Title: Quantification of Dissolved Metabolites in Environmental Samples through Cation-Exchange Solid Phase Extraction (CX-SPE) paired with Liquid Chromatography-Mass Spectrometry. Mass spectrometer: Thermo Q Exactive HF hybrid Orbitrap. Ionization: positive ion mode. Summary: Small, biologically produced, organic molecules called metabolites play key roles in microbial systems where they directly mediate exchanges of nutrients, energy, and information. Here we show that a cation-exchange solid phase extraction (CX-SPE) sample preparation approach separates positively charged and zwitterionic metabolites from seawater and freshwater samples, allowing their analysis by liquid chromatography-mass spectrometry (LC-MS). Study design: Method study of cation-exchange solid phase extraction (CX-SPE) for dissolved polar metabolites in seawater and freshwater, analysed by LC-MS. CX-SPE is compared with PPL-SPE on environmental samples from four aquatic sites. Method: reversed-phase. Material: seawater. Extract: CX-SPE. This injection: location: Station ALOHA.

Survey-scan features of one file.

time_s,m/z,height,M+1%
786,413.266,1.8e5,27
786,91.030,1.6e5,-
786,436.343,1.4e5,27
786,103.038,1.1e5,-
787,102.092,2.0e5,-
787,392.238,2.4e5,33
788,628.195,1.7e5,49
790,188.563,2.4e5,-
790,94.546,1.2e5,-
791,114.559,8.7e4,-
793,423.308,1.7e5,32
793,352.358,8.8e4,-
797,102.092,1.9e5,-
797,91.030,1.6e5,-
797,156.991,1.4e5,-
798,188.564,2.0e5,-
798,205.017,1.8e5,-
801,216.096,1.1e5,-
803,188.563,1.7e5,-
805,91.030,1.4e5,-
807,91.030,1.4e5,-
809,188.564,1.9e5,-
809,419.316,2.7e5,28
809,91.030,1.4e5,-
810,340.358,5.4e5,30
816,91.030,1.5e5,-
820,433.332,1.6e5,33
820,702.214,1.3e5,61
820,139.988,2.0e5,-
821,94.546,1.0e5,-
824,91.030,1.4e5,-
824,368.154,1.1e5,24
824,216.096,9.6e4,-
824,188.563,1.9e5,-
825,95.050,1.1e5,-
827,216.095,9.4e4,-
827,91.030,1.3e5,-
830,91.030,1.4e5,-
831,447.347,8.2e4,-
833,553.390,1.1e5,-
835,91.030,1.3e5,-
836,188.564,1.7e5,-
839,368.389,1.2e5,22
840,216.096,1.0e5,-
842,95.050,9.7e4,-
844,91.030,1.4e5,-
847,105.045,1.1e5,-
848,776.233,1.0e5,69
850,564.430,1.0e5,30
851,91.030,1.4e5,-
852,484.473,1.4e5,35
856,536.166,4.0e5,37
860,91.030,1.4e5,-
861,141.983,8.1e4,-
863,91.030,1.4e5,-
864,91.030,1.4e5,-
865,559.518,2.4e5,-
865,582.594,1.5e5,34
866,560.522,9.1e4,-
871,112.018,2.6e5,-
873,91.030,1.4e5,-
874,214.943,1.5e5,-
877,614.518,5.6e5,39
877,132.531,1.9e5,-
877,181.015,1.4e5,-
877,318.210,2.5e5,38
877,209.107,1.5e5,-
877,553.369,1.5e5,36
877,216.940,1.0e5,-
878,91.030,1.5e5,-
879,132.048,1.3e5,-
883,610.185,3.4e5,46
884,91.030,1.3e5,-
884,131.534,4.5e5,-
886,587.549,2.1e5,39
887,610.625,1.1e5,50
887,91.030,1.3e5,-
892,762.559,5.1e5,48
893,685.436,3.3e5,43
893,91.030,1.6e5,-
893,412.744,8.5e4,-
901,447.347,1.9e5,-
902,91.030,1.3e5,-
906,593.599,2.1e5,40
907,684.204,1.6e5,59
909,91.030,1.4e5,-
909,231.875,1.1e5,-
909,391.284,2.4e5,27
909,447.347,1.7e5,-
910,679.431,1.4e5,49
913,206.154,2.8e5,-
914,91.030,1.3e5,-
917,647.459,4.1e5,54
920,210.113,1.2e5,-
921,233.872,1.0e5,-
925,264.160,1.4e5,-
925,110.522,1.1e5,-
929,110.522,1.0e5,-
932,110.522,8.8e4,-
934,107.050,4.4e5,-
935,110.522,8.2e4,-
935,447.347,1.0e5,-
941,132.102,2.1e5,-
947,152.107,2.4e5,-
948,91.030,1.1e5,-
948,568.567,2.4e5,42
971,181.012,8.7e4,-
974,223.988,2.4e5,7
982,155.154,2.5e5,-
984,415.212,1.1e5,-
1006,824.771,1.1e5,-
1019,187.126,3.2e5,-
1019,172.153,1.1e5,-
1019,233.201,8.7e4,-
1025,162.907,1.2e5,-
1025,852.802,9.7e4,-
1025,432.239,1.2e5,-
1031,284.041,9.4e4,-
1031,233.111,8.9e4,14
1033,282.131,5.2e5,-
1033,229.068,2.2e5,-
1034,260.149,3.5e5,-
1042,214.180,1.0e5,-
1047,250.178,1.3e5,-
1051,241.173,9.3e4,-
1063,108.081,2.0e5,-
1071,97.084,1.3e5,-
1072,94.066,4.1e5,-
1076,397.090,9.2e4,-
1076,228.084,1.6e5,-
1076,395.241,8.7e4,-
1077,146.980,2.6e5,-
1077,122.097,3.9e5,-
1077,200.147,1.4e5,-
1078,179.129,5.6e5,-
1078,166.134,5.3e5,-
1078,181.145,5.0e5,-
1078,141.102,4.7e5,-
1078,182.165,4.5e5,-
1078,206.140,4.4e5,-
1078,222.171,4.3e5,-
1078,204.124,4.2e5,-
1078,114.092,3.9e5,-
1078,191.129,3.7e5,-
1078,193.145,3.6e5,-
1078,220.156,3.5e5,-
1078,219.135,3.4e5,-
1078,207.160,3.4e5,-
1078,233.151,3.1e5,-
1078,169.145,3.1e5,-
1078,208.156,2.9e5,-
1078,183.160,2.7e5,-
1078,127.123,2.6e5,-
1078,178.134,2.6e5,-
1078,142.134,2.4e5,-
1078,209.176,2.3e5,-
1078,155.118,2.2e5,-
1078,205.145,2.0e5,-
1078,261.182,2.0e5,-
1078,247.167,1.9e5,-
1078,224.150,1.9e5,-
1078,166.117,1.8e5,-
1078,221.151,1.8e5,-
1078,141.139,1.8e5,-
1078,209.140,1.8e5,-
1078,170.129,1.7e5,-
1078,197.140,1.7e5,-
1078,235.166,1.6e5,-
1078,193.128,1.6e5,-
1078,203.104,1.5e5,-
1078,233.114,1.5e5,-
1078,258.146,1.5e5,-
1078,203.129,1.3e5,-
1078,129.122,1.2e5,-
1078,275.198,1.2e5,-
1078,250.130,1.1e5,-
1078,210.098,1.1e5,-
1078,259.167,1.0e5,-
1079,169.108,5.9e5,-
1079,165.983,5.2e5,-
1079,123.092,4.4e5,-
1079,137.107,4.4e5,-
1079,217.120,4.1e5,-
1079,168.149,3.7e5,-
1079,195.160,3.6e5,-
1079,169.977,3.6e5,-
1079,173.082,3.2e5,-
1079,156.113,3.2e5,-
1079,194.104,3.1e5,-
1079,218.140,2.8e5,-
1079,196.156,2.7e5,-
1079,222.098,2.7e5,-
1079,195.124,2.7e5,-
1079,182.129,2.7e5,-
1079,171.124,2.6e5,-
1079,219.160,2.4e5,-
1079,158.129,2.3e5,-
1079,222.135,2.3e5,-
1079,210.135,2.2e5,-
1079,144.113,2.1e5,-
1079,185.140,2.0e5,-
1079,209.103,2.0e5,-
1079,98.097,1.9e5,-
1079,247.130,1.9e5,-
1079,185.103,1.7e5,-
1079,235.130,1.6e5,-
1079,224.114,1.5e5,-
1079,130.134,1.5e5,-
1079,143.118,1.5e5,-
1079,236.150,1.4e5,-
1079,211.155,1.4e5,-
1079,225.134,1.4e5,-
1079,251.125,1.1e5,-
1079,179.112,9.9e4,-
1079,178.991,3.5e5,-
